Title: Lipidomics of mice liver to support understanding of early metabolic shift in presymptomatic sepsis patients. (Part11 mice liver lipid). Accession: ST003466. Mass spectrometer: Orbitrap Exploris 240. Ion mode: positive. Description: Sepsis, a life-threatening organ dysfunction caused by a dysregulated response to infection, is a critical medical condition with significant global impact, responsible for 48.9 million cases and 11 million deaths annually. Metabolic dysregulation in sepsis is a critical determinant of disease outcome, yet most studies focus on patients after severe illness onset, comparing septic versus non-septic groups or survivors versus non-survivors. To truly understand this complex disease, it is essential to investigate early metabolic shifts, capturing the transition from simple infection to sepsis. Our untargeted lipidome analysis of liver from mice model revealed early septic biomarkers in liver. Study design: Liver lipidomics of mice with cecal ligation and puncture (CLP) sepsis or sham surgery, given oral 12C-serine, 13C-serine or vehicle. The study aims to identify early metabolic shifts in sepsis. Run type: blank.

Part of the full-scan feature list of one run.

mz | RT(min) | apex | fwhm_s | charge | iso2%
786.913 | 13.36 | 5.0e5 | 5 | - | -
782.467 | 13.36 | 5.0e5 | 7 | 1 | -
846.625 | 13.36 | 5.0e5 | 14 | - | -
811.264 | 13.36 | 4.8e5 | 6 | - | -
804.596 | 13.36 | 4.3e5 | 7 | - | -
805.264 | 13.36 | 4.0e5 | 7 | - | -
368.425 | 13.36 | 4.0e5 | 25 | - | -
824.385 | 13.36 | 4.0e5 | 5 | - | -
897.661 | 13.36 | 3.5e5 | 6 | - | -
565.567 | 13.38 | 8.9e5 | 7 | 1 | -
824.277 | 13.38 | 5.5e5 | 5 | 3 | -
985.731 | 13.38 | 4.3e5 | 6 | - | -
985.530 | 13.38 | 3.8e5 | 5 | - | -
794.922 | 13.38 | 3.6e5 | 5 | - | -
843.626 | 13.38 | 3.5e5 | 7 | 3 | -
824.860 | 13.38 | 3.3e5 | 3 | - | -
775.463 | 13.38 | 3.3e5 | 7 | - | -
801.479 | 13.39 | 4.3e5 | 3 | - | -
822.606 | 13.39 | 4.2e5 | 17 | - | -
843.797 | 13.39 | 4.2e5 | 2 | - | -
997.341 | 13.39 | 3.9e5 | 6 | - | -
1008.950 | 13.39 | 3.4e5 | 7 | - | -
1008.748 | 13.40 | 3.9e5 | 7 | - | -
873.645 | 13.40 | 3.2e5 | 6 | - | -
1032.166 | 13.41 | 4.6e5 | 3 | - | -
1020.358 | 13.41 | 3.8e5 | 6 | - | -
804.487 | 13.41 | 3.6e5 | 7 | - | -
1032.366 | 13.41 | 3.5e5 | 3 | - | -
1043.775 | 13.42 | 3.9e5 | 7 | - | -
1020.557 | 13.42 | 3.8e5 | 5 | - | -
1031.965 | 13.42 | 3.4e5 | 7 | - | -
1020.760 | 13.42 | 3.3e5 | 5 | - | -
1055.583 | 13.43 | 3.8e5 | 5 | - | -
872.817 | 13.43 | 3.4e5 | 5 | - | -
1043.975 | 13.44 | 3.8e5 | 4 | - | -
1055.183 | 13.44 | 3.4e5 | 5 | - | -
1055.383 | 13.44 | 3.4e5 | 5 | - | -
892.165 | 13.45 | 3.4e5 | 5 | - | -
1066.791 | 13.45 | 3.4e5 | 5 | - | -
548.504 | 13.52 | 1.2e6 | 13 | 1 | 11
